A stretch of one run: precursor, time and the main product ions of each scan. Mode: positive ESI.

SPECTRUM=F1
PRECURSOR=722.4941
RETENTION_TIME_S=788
# Mass,Relative %
685.436,100
551.330,36
495.268,31
607.387,27
686.439,26
663.456,20
552.330,16
496.273,11
608.399,11
664.455,8
$$$$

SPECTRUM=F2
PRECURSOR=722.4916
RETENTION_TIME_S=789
# Mass,Relative %
685.437,100
495.269,36
686.443,35
551.330,33
607.390,33
663.452,15
552.334,12
608.391,12
496.271,11
664.458,5
$$$$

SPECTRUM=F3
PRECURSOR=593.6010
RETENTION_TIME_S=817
# Mass,Relative %
310.312,100
327.335,46
311.311,23
309.325,18
184.890,6
338.340,5
591.376,5
267.003,4
312.316,4
$$$$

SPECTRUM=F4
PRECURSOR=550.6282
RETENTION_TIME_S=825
# Mass,Relative %
550.628,100
298.340,4
$$$$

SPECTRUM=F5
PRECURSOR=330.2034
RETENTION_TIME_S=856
# Mass,Relative %
165.114,100
124.086,76
207.124,35
148.088,33
230.141,23
166.099,18
107.059,13
83.060,11
231.126,10
240.270,10
$$$$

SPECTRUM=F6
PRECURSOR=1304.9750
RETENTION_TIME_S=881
# Mass,Relative %
701.960,100
703.966,37
683.952,24
685.952,17
1304.967,17
711.949,15
713.965,14
702.966,13
622.028,10
704.968,9
$$$$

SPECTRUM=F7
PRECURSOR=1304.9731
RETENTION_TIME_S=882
# Mass,Relative %
701.959,100
703.960,53
683.952,27
1304.960,21
711.953,20
702.956,18
622.023,17
713.959,10
703.885,9
686.948,7
$$$$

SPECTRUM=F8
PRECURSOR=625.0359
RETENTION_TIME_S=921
# Mass,Relative %
622.029,100
623.032,19
540.007,12
477.990,4
558.018,4
$$$$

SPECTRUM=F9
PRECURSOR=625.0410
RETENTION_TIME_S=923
# Mass,Relative %
622.029,100
623.032,17
540.006,12
477.990,5
558.016,4
$$$$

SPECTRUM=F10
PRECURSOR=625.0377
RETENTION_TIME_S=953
# Mass,Relative %
622.029,100
623.032,18
540.007,12
477.989,4
558.017,4
$$$$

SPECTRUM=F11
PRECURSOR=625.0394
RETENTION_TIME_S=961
# Mass,Relative %
622.029,100
623.032,18
540.006,12
477.990,5
558.017,4
393.971,3
$$$$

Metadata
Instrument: maXis
Run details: run type: blank
Title: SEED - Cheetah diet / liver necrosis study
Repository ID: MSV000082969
